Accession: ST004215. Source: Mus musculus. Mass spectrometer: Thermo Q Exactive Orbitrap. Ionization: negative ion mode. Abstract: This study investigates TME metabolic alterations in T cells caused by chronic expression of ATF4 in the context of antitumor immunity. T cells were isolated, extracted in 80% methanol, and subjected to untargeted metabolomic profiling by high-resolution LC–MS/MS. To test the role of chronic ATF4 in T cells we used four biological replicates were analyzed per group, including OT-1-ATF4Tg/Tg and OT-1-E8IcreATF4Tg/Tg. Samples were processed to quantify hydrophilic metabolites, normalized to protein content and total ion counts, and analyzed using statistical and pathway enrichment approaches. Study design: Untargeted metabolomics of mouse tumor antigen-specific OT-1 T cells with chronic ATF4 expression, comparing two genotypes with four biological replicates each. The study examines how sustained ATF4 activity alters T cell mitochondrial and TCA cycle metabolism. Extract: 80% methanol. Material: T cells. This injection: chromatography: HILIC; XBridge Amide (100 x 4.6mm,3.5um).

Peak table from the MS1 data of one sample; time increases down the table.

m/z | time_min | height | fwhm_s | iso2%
89.0150 | 16.59 | 1.4e5 | 29 | -
129.9310 | 16.59 | 8.0e4 | 49 | -
225.1243 | 16.59 | 4.1e4 | 87 | -
116.0574 | 16.59 | 3.9e4 | 54 | -
76.0122 | 16.59 | 3.1e4 | 133 | -
137.9963 | 16.59 | 2.9e4 | 35 | -
118.0509 | 16.62 | 2.7e5 | 265 | -
89.0026 | 16.62 | 2.5e5 | 7 | -
678.1650 | 16.62 | 4.2e4 | 64 | -
206.0821 | 16.62 | 3.6e4 | 101 | -
175.0723 | 16.62 | 2.8e4 | 99 | -
130.1277 | 16.64 | 2.1e5 | 8 | -
89.0340 | 16.64 | 1.0e5 | 13 | -
252.9783 | 16.64 | 4.9e4 | 49 | -
119.0007 | 16.64 | 4.3e4 | 18 | -
241.1808 | 16.64 | 3.3e4 | 25 | -
131.1116 | 16.64 | 3.2e4 | 60 | -
178.0508 | 16.64 | 3.2e4 | 37 | -
135.0504 | 16.64 | 3.0e4 | 55 | -
120.0382 | 16.67 | 5.1e5 | 10 | -
89.0471 | 16.67 | 2.9e5 | 44 | -
132.9463 | 16.67 | 1.4e5 | 368 | -
94.0298 | 16.67 | 3.3e4 | 104 | -
293.1756 | 16.67 | 3.2e4 | 121 | -
131.0462 | 16.67 | 3.2e4 | 113 | -
174.0885 | 16.67 | 3.1e4 | 64 | -
116.0678 | 16.70 | 1.3e5 | 22 | -
229.1555 | 16.70 | 5.3e4 | 145 | -
293.0282 | 16.70 | 4.9e4 | 25 | -
163.0805 | 16.70 | 3.4e4 | 106 | -
293.1252 | 16.70 | 3.0e4 | 32 | -
92.0115 | 16.70 | 2.8e4 | 32 | -
89.0017 | 16.73 | 2.9e5 | 20 | -
127.0514 | 16.73 | 2.8e5 | 712 | -
131.0842 | 16.73 | 2.1e5 | 17 | -
112.9856 | 16.73 | 2.1e5 | 474 | -
129.0509 | 16.73 | 8.0e4 | 49 | -
155.0461 | 16.73 | 5.5e4 | 62 | -
116.2025 | 16.73 | 4.1e4 | 39 | -
90.0305 | 16.73 | 4.1e4 | 25 | -
220.9709 | 16.73 | 3.8e4 | 64 | -
116.0675 | 16.76 | 1.6e5 | 19 | -
180.0415 | 16.76 | 3.5e4 | 54 | -
170.0822 | 16.76 | 3.1e4 | 25 | -
131.0349 | 16.81 | 2.2e5 | 13 | -
130.0709 | 16.81 | 1.3e5 | 15 | -
149.0649 | 16.81 | 6.0e4 | 134 | -
117.0387 | 16.81 | 4.1e4 | 98 | -
172.0615 | 16.81 | 3.8e4 | 231 | -
100.0401 | 16.81 | 3.7e4 | 22 | -
262.9549 | 16.81 | 3.4e4 | 27 | -
112.0039 | 16.81 | 3.4e4 | 98 | -
143.1075 | 16.81 | 3.1e4 | 27 | -
131.0926 | 16.84 | 1.1e5 | 8 | -
130.1046 | 16.84 | 9.5e4 | 24 | -
195.1137 | 16.90 | 5.5e4 | 20 | -
141.0669 | 16.90 | 3.5e4 | 150 | -
110.0358 | 16.90 | 3.3e4 | 40 | -
133.0948 | 16.90 | 3.3e4 | 15 | -
116.0881 | 16.90 | 3.2e4 | 30 | -
130.0512 | 16.92 | 3.7e5 | 181 | -
133.0505 | 16.92 | 3.2e5 | 464 | -
116.0674 | 16.92 | 1.6e5 | 37 | -
126.0561 | 16.92 | 9.4e4 | 435 | -
174.1077 | 16.92 | 6.6e4 | 34 | -
271.0811 | 16.95 | 4.4e4 | 45 | -
119.0697 | 16.95 | 4.1e4 | 40 | -
129.0951 | 16.95 | 3.6e4 | 49 | -
293.1253 | 16.95 | 3.2e4 | 99 | -
198.0748 | 16.95 | 2.8e4 | 24 | -
225.0879 | 16.98 | 4.5e4 | 13 | -
89.0434 | 16.98 | 4.3e4 | 39 | -
209.0810 | 16.98 | 2.9e4 | 29 | -
119.0309 | 17.01 | 8.9e4 | 32 | -
89.0053 | 17.01 | 3.9e4 | 15 | -
130.0823 | 17.04 | 5.3e5 | 40 | -
214.0485 | 17.04 | 3.2e4 | 25 | -
128.0305 | 17.04 | 3.2e4 | 20 | -
147.0450 | 17.06 | 7.9e4 | 57 | -
88.0123 | 17.06 | 4.1e4 | 22 | -
170.0459 | 17.06 | 3.6e4 | 82 | -
200.1291 | 17.06 | 3.3e4 | 104 | -
120.0383 | 17.09 | 4.8e5 | 37 | -
127.0013 | 17.09 | 7.1e4 | 15 | -
130.1097 | 17.09 | 4.4e4 | 12 | -
217.1192 | 17.09 | 3.6e4 | 34 | -
278.9289 | 17.09 | 3.2e4 | 79 | -
130.1269 | 17.12 | 2.2e5 | 74 | -
116.1052 | 17.12 | 7.4e4 | 62 | -
255.1072 | 17.12 | 4.3e4 | 35 | -
182.0571 | 17.12 | 3.7e4 | 50 | -
89.0479 | 17.15 | 2.6e5 | 17 | -
116.0759 | 17.15 | 1.7e5 | 436 | -
89.0146 | 17.15 | 1.4e5 | 7 | -
89.0336 | 17.15 | 1.4e5 | 12 | -
227.2015 | 17.15 | 8.2e4 | 124 | -
159.0662 | 17.15 | 6.1e4 | 77 | -
90.0306 | 17.15 | 4.9e4 | 27 | -
233.1544 | 17.15 | 3.5e4 | 71 | -
132.0666 | 17.15 | 3.3e4 | 44 | -
123.0200 | 17.18 | 3.3e4 | 133 | -
89.0015 | 17.20 | 2.9e5 | 12 | -
143.0826 | 17.20 | 3.2e4 | 10 | -
119.0307 | 17.23 | 7.8e4 | 30 | -
129.0510 | 17.23 | 7.6e4 | 27 | -
173.0819 | 17.23 | 5.8e4 | 154 | -
136.0073 | 17.23 | 2.9e4 | 15 | -
127.9966 | 17.23 | 2.8e4 | 20 | -
144.0417 | 17.23 | 2.8e4 | 22 | -
130.0827 | 17.26 | 4.8e5 | 50 | -
131.1115 | 17.26 | 3.3e4 | 67 | -
186.1135 | 17.29 | 7.3e4 | 212 | -
116.0797 | 17.29 | 3.4e4 | 40 | -
77.0398 | 17.29 | 3.4e4 | 20 | -
243.0620 | 17.29 | 3.2e4 | 35 | -
89.0340 | 17.32 | 1.3e5 | 8 | -
134.0538 | 17.32 | 4.0e4 | 34 | -
284.2674 | 17.32 | 3.3e4 | 37 | -
145.0407 | 17.34 | 3.3e4 | 69 | -
88.0043 | 17.37 | 1.1e5 | 347 | -
60.0190 | 17.37 | 5.0e4 | 19 | -
505.9881 | 17.37 | 3.1e4 | 13 | -
141.0225 | 17.40 | 3.6e4 | 12 | -
158.9701 | 17.40 | 3.6e4 | 126 | -
183.1389 | 17.40 | 3.5e4 | 108 | -
276.9495 | 17.40 | 3.1e4 | 46 | -
89.0401 | 17.40 | 2.9e4 | 34 | -
129.0192 | 17.43 | 1.2e5 | 15 | -
116.0574 | 17.43 | 4.1e4 | 42 | -
157.0057 | 17.43 | 2.9e4 | 44 | -
89.0023 | 17.46 | 2.7e5 | 17 | -
130.0464 | 17.46 | 1.9e5 | 30 | -
130.0991 | 17.46 | 6.1e4 | 10 | -
136.0483 | 17.46 | 3.8e4 | 8 | -
241.1807 | 17.46 | 2.9e4 | 10 | -
208.0727 | 17.46 | 2.9e4 | 51 | -
65.0144 | 17.51 | 2.1e5 | 154 | -
127.0149 | 17.51 | 5.3e4 | 135 | -
151.0235 | 17.51 | 4.7e4 | 333 | -
678.1656 | 17.51 | 3.2e4 | 20 | -
219.0874 | 17.51 | 3.1e4 | 15 | -
151.0400 | 17.54 | 1.2e5 | 443 | -
119.0698 | 17.54 | 4.6e4 | 64 | -
262.9548 | 17.54 | 3.5e4 | 39 | -
77.0156 | 17.57 | 3.8e4 | 89 | -
181.0092 | 17.57 | 3.0e4 | 37 | -
181.0983 | 17.57 | 2.9e4 | 59 | -
129.0510 | 17.60 | 7.9e4 | 37 | -
120.0382 | 17.62 | 4.6e5 | 7 | -
137.0357 | 17.62 | 1.2e5 | 477 | -
116.1052 | 17.62 | 7.1e4 | 40 | -
89.0425 | 17.62 | 3.8e4 | 27 | -
137.9963 | 17.62 | 3.5e4 | 20 | -
89.0146 | 17.65 | 1.7e5 | 8 | -
172.9578 | 17.65 | 1.5e5 | 211 | -
130.0703 | 17.65 | 1.2e5 | 29 | -
129.0193 | 17.65 | 9.6e4 | 13 | -
190.0720 | 17.65 | 4.9e4 | 35 | -
144.0302 | 17.65 | 3.2e4 | 141 | -
317.1829 | 17.65 | 3.1e4 | 91 | -
116.0384 | 17.68 | 6.7e4 | 35 | -
119.0004 | 17.68 | 4.1e4 | 24 | -
278.9290 | 17.68 | 3.3e4 | 17 | -
131.0542 | 17.68 | 3.3e4 | 96 | -
130.0823 | 17.71 | 5.1e5 | 46 | -
131.0349 | 17.71 | 2.4e5 | 51 | -
116.0676 | 17.71 | 1.4e5 | 34 | -
60.0196 | 17.71 | 5.8e4 | 29 | -
126.0197 | 17.71 | 3.8e4 | 61 | -
130.0982 | 17.74 | 8.4e4 | 20 | -
154.0873 | 17.74 | 6.5e4 | 123 | -
163.0400 | 17.74 | 6.4e4 | 200 | -
89.0471 | 17.76 | 3.0e5 | 24 | -
89.0014 | 17.76 | 2.6e5 | 10 | -
89.0150 | 17.76 | 1.6e5 | 17 | -
130.1081 | 17.76 | 5.4e4 | 20 | -
116.0793 | 17.76 | 3.3e4 | 32 | -
130.0830 | 17.79 | 5.0e5 | 44 | -
130.2425 | 17.79 | 1.3e5 | 34 | -
131.0764 | 17.79 | 8.3e4 | 69 | -
257.1617 | 17.79 | 3.4e4 | 20 | -
110.0358 | 17.79 | 3.2e4 | 125 | -
170.9022 | 17.79 | 3.0e4 | 35 | -
200.1291 | 17.79 | 2.9e4 | 44 | -
129.9337 | 17.82 | 5.3e4 | 24 | -
157.1234 | 17.82 | 3.4e4 | 25 | -
153.0305 | 17.82 | 3.3e4 | 131 | -
232.0825 | 17.82 | 2.8e4 | 46 | -
189.0880 | 17.82 | 2.8e4 | 37 | -
120.0383 | 17.85 | 5.0e5 | 15 | -
123.0280 | 17.85 | 1.5e5 | 268 | -
157.0618 | 17.85 | 1.3e5 | 479 | -
130.1095 | 17.85 | 5.2e4 | 5 | -
94.9719 | 17.85 | 3.3e4 | 91 | -
233.1544 | 17.85 | 3.0e4 | 169 | -
187.0513 | 17.85 | 2.9e4 | 37 | -
117.0688 | 17.88 | 8.0e4 | 376 | -
159.0855 | 17.91 | 9.5e4 | 399 | -
130.0397 | 17.93 | 4.7e4 | 8 | -
60.9930 | 17.96 | 1.1e5 | 76 | -
119.0309 | 17.96 | 8.7e4 | 42 | -
131.0661 | 17.96 | 7.8e4 | 52 | -
129.0512 | 17.96 | 7.7e4 | 42 | -
115.9401 | 17.96 | 3.0e4 | 251 | -
131.0843 | 17.99 | 2.1e5 | 89 | -
109.0407 | 17.99 | 1.6e5 | 554 | -
116.0673 | 17.99 | 1.4e5 | 40 | -
89.0340 | 17.99 | 1.2e5 | 24 | -
92.9280 | 17.99 | 3.4e4 | 25 | -
267.2326 | 17.99 | 2.8e4 | 25 | -
89.0219 | 18.02 | 5.2e5 | 22 | -
116.0384 | 18.02 | 5.8e4 | 42 | -
119.0000 | 18.02 | 4.7e4 | 27 | -
137.9963 | 18.02 | 3.3e4 | 29 | -
89.0463 | 18.05 | 1.6e5 | 12 | -
89.0475 | 18.10 | 2.7e5 | 24 | -
130.1260 | 18.13 | 1.7e5 | 19 | -
124.0511 | 18.13 | 3.2e4 | 32 | -
158.0610 | 18.13 | 3.1e4 | 49 | -
242.0797 | 18.16 | 1.7e5 | 88 | -
116.0768 | 18.16 | 1.3e5 | 15 | -
116.0785 | 18.16 | 4.3e4 | 24 | -
130.0825 | 18.19 | 4.6e5 | 19 | -
89.0342 | 18.19 | 2.0e5 | 19 | -
130.1039 | 18.19 | 1.3e5 | 19 | -
126.9050 | 18.19 | 9.7e4 | 167 | -
228.0642 | 18.19 | 5.2e4 | 8 | -
116.0857 | 18.19 | 4.9e4 | 49 | -
89.0019 | 18.21 | 3.0e5 | 29 | -
89.0144 | 18.21 | 1.4e5 | 12 | -
94.9806 | 18.24 | 2.1e5 | 400 | -
131.0763 | 18.24 | 8.0e4 | 35 | -
158.9701 | 18.27 | 3.5e4 | 74 | -
194.9058 | 18.30 | 5.1e4 | 78 | -
130.0714 | 18.36 | 7.9e4 | 30 | -
219.0873 | 18.36 | 3.4e4 | 93 | -
131.0349 | 18.38 | 2.3e5 | 46 | -
89.0352 | 18.38 | 1.2e5 | 8 | -
168.0430 | 18.38 | 5.5e4 | 44 | -
132.0567 | 18.38 | 2.7e4 | 52 | -
88.8491 | 18.41 | 3.8e4 | 85 | -
113.0608 | 18.41 | 3.6e4 | 64 | -
130.0826 | 18.47 | 4.4e5 | 22 | -
69.0094 | 18.47 | 3.3e4 | 27 | -
145.0507 | 18.50 | 2.0e5 | 131 | -
137.0243 | 18.50 | 1.6e5 | 417 | -
150.0559 | 18.50 | 7.2e4 | 145 | -
293.0282 | 18.50 | 3.8e4 | 22 | -
173.0045 | 18.50 | 3.4e4 | 172 | -
94.9719 | 18.50 | 3.2e4 | 30 | -
174.0125 | 18.50 | 3.1e4 | 15 | -
167.0350 | 18.52 | 5.4e4 | 29 | -
190.0720 | 18.52 | 4.6e4 | 79 | -
141.0669 | 18.52 | 3.2e4 | 112 | -
131.0840 | 18.55 | 1.9e5 | 15 | -
89.0338 | 18.55 | 1.6e5 | 7 | -
89.0148 | 18.55 | 1.3e5 | 14 | -
130.1037 | 18.55 | 1.0e5 | 19 | -
133.0755 | 18.55 | 9.1e4 | 246 | -
127.0013 | 18.55 | 7.6e4 | 162 | -
151.0512 | 18.55 | 6.2e4 | 267 | -
145.0407 | 18.55 | 3.1e4 | 58 | -
116.0573 | 18.55 | 3.0e4 | 44 | -
184.0614 | 18.55 | 2.8e4 | 64 | -
130.1272 | 18.58 | 1.9e5 | 47 | -
125.0011 | 18.58 | 8.4e4 | 362 | -
116.1050 | 18.58 | 7.4e4 | 31 | -
91.0312 | 18.58 | 6.7e4 | 51 | -
185.0819 | 18.58 | 6.3e4 | 31 | -
119.0696 | 18.58 | 4.5e4 | 56 | -
145.0699 | 18.58 | 4.3e4 | 56 | -
135.0662 | 18.58 | 2.8e4 | 22 | -
129.0194 | 18.61 | 1.3e5 | 74 | -
120.0383 | 18.64 | 5.4e5 | 47 | -
175.0724 | 18.64 | 3.1e4 | 107 | -
137.9963 | 18.64 | 2.8e4 | 27 | -
187.0512 | 18.64 | 2.8e4 | 20 | -
129.0508 | 18.66 | 9.1e4 | 68 | -
131.0660 | 18.66 | 8.5e4 | 15 | -
171.0663 | 18.66 | 6.1e4 | 178 | -
149.0469 | 18.66 | 5.1e4 | 17 | -
185.1183 | 18.66 | 3.5e4 | 112 | -
130.0823 | 18.69 | 4.5e5 | 51 | -
89.0024 | 18.69 | 2.7e5 | 12 | -
131.0841 | 18.69 | 1.7e5 | 15 | -
119.0305 | 18.69 | 9.4e4 | 51 | -
147.0451 | 18.69 | 7.1e4 | 118 | -
103.0149 | 18.69 | 4.7e4 | 176 | -
89.0340 | 18.72 | 1.3e5 | 12 | -
112.0404 | 18.72 | 9.8e4 | 469 | -
159.1025 | 18.72 | 6.1e4 | 15 | -
182.0571 | 18.72 | 3.1e4 | 73 | -
112.0039 | 18.72 | 3.1e4 | 39 | -
176.1193 | 18.72 | 2.9e4 | 58 | -
141.0556 | 18.72 | 2.7e4 | 17 | -
77.0156 | 18.75 | 2.8e4 | 68 | -
90.0306 | 18.78 | 4.7e4 | 37 | -
116.0856 | 18.78 | 3.3e4 | 19 | -
89.0015 | 18.81 | 2.6e5 | 12 | -
89.0343 | 18.81 | 1.3e5 | 17 | -
130.1052 | 18.81 | 8.2e4 | 12 | -
116.0383 | 18.81 | 5.8e4 | 93 | -
108.0455 | 18.81 | 3.6e4 | 58 | -
180.0415 | 18.81 | 3.4e4 | 53 | -
206.0821 | 18.81 | 3.0e4 | 102 | -
130.0464 | 18.83 | 1.6e5 | 31 | -
130.0973 | 18.83 | 8.1e4 | 36 | -
157.0981 | 18.83 | 3.9e4 | 17 | -
156.0778 | 18.86 | 4.3e4 | 58 | -
187.1339 | 18.86 | 4.3e4 | 46 | -
131.0840 | 18.89 | 1.8e5 | 29 | -
293.1253 | 18.89 | 3.1e4 | 80 | -
131.0348 | 18.92 | 2.4e5 | 7 | -
89.0025 | 18.95 | 3.0e5 | 24 | -
91.0287 | 18.98 | 5.0e5 | 474 | -
142.9751 | 18.98 | 5.9e4 | 95 | -
89.1126 | 19.00 | 2.2e5 | 76 | -
179.0561 | 19.00 | 1.6e5 | 418 | -
129.0509 | 19.00 | 1.0e5 | 25 | -
130.0662 | 19.00 | 5.0e4 | 31 | -
149.0462 | 19.00 | 4.2e4 | 27 | -
129.0732 | 19.00 | 3.2e4 | 41 | -
88.9361 | 19.03 | 1.2e5 | 22 | -
94.0298 | 19.03 | 3.6e4 | 129 | -
74.0248 | 19.06 | 4.3e5 | 34 | -
157.0869 | 19.06 | 1.1e5 | 265 | -
131.0762 | 19.06 | 9.6e4 | 44 | -
130.0705 | 19.06 | 9.0e4 | 36 | -
196.9941 | 19.06 | 4.5e4 | 37 | -
99.0087 | 19.06 | 4.4e4 | 34 | -
131.0543 | 19.06 | 3.6e4 | 51 | -
200.1290 | 19.06 | 2.8e4 | 41 | -
92.9748 | 19.09 | 7.5e4 | 278 | -
112.9992 | 19.09 | 6.6e4 | 12 | -
131.0349 | 19.12 | 2.5e5 | 20 | -
130.1087 | 19.12 | 3.2e4 | 68 | -
186.0771 | 19.15 | 5.7e4 | 74 | -
90.0306 | 19.15 | 5.3e4 | 14 | -
78.0350 | 19.15 | 5.1e4 | 154 | -
157.0057 | 19.15 | 3.7e4 | 44 | -
115.0036 | 19.15 | 3.6e4 | 91 | -
170.0460 | 19.15 | 3.2e4 | 29 | -
129.0193 | 19.17 | 1.2e5 | 20 | -
132.0934 | 19.20 | 1.7e5 | 17 | -
149.0471 | 19.20 | 5.0e4 | 36 | -
89.0340 | 19.23 | 1.5e5 | 20 | -
173.1011 | 19.23 | 4.8e4 | 137 | -
189.0878 | 19.23 | 3.1e4 | 22 | -
165.0782 | 19.26 | 3.2e4 | 95 | -
94.9719 | 19.26 | 3.0e4 | 27 | -
119.0423 | 19.26 | 2.9e4 | 15 | -
130.0825 | 19.29 | 3.9e5 | 25 | -
130.1279 | 19.31 | 1.6e5 | 37 | -
193.0981 | 19.31 | 6.3e4 | 146 | -
116.1059 | 19.31 | 5.8e4 | 32 | -
158.9117 | 19.31 | 5.5e4 | 81 | -
254.9676 | 19.31 | 4.1e4 | 56 | -
116.0791 | 19.31 | 3.0e4 | 20 | -
213.0877 | 19.31 | 2.9e4 | 15 | -
89.0276 | 19.34 | 5.7e5 | 20 | -
89.0343 | 19.34 | 1.8e5 | 14 | -
130.1048 | 19.34 | 8.9e4 | 49 | -
165.0193 | 19.34 | 5.4e4 | 63 | -
145.0870 | 19.34 | 4.5e4 | 73 | -
116.0858 | 19.34 | 3.7e4 | 63 | -
158.0612 | 19.34 | 3.4e4 | 15 | -
130.0659 | 19.34 | 3.3e4 | 34 | -
131.0349 | 19.37 | 2.4e5 | 39 | -
129.0388 | 19.37 | 2.2e5 | 39 | -
130.0464 | 19.37 | 1.5e5 | 7 | -
131.0761 | 19.37 | 1.0e5 | 34 | -
156.9976 | 19.37 | 9.1e4 | 159 | -
152.0023 | 19.37 | 5.0e4 | 69 | -
179.0825 | 19.37 | 4.3e4 | 10 | -
198.1135 | 19.37 | 4.3e4 | 87 | -
77.0156 | 19.40 | 3.7e4 | 53 | -
124.0514 | 19.40 | 3.2e4 | 92 | -
119.0005 | 19.43 | 4.6e4 | 20 | -
89.0152 | 19.46 | 1.8e5 | 14 | -
130.0477 | 19.46 | 1.6e5 | 47 | -
130.0709 | 19.46 | 1.0e5 | 25 | -
134.8651 | 19.46 | 4.0e4 | 22 | -
116.0578 | 19.46 | 3.8e4 | 20 | -
132.0567 | 19.46 | 3.3e4 | 25 | -
89.0481 | 19.48 | 1.7e5 | 15 | -
127.0401 | 19.48 | 8.6e4 | 127 | -
97.0405 | 19.51 | 1.4e5 | 518 | -
132.8678 | 19.51 | 8.0e4 | 17 | -
173.1183 | 19.51 | 2.8e4 | 37 | -
130.0825 | 19.57 | 4.4e5 | 36 | -
116.0677 | 19.57 | 1.4e5 | 97 | -
131.0839 | 19.57 | 1.4e5 | 9 | -
100.0039 | 19.57 | 1.2e5 | 465 | -
89.0348 | 19.57 | 1.1e5 | 12 | -
131.0662 | 19.57 | 9.4e4 | 92 | -
116.0774 | 19.57 | 6.3e4 | 53 | -
180.0778 | 19.57 | 2.9e4 | 68 | -
161.0568 | 19.57 | 2.9e4 | 81 | -
156.9841 | 19.57 | 2.8e4 | 14 | -
143.0713 | 19.60 | 1.1e5 | 144 | -
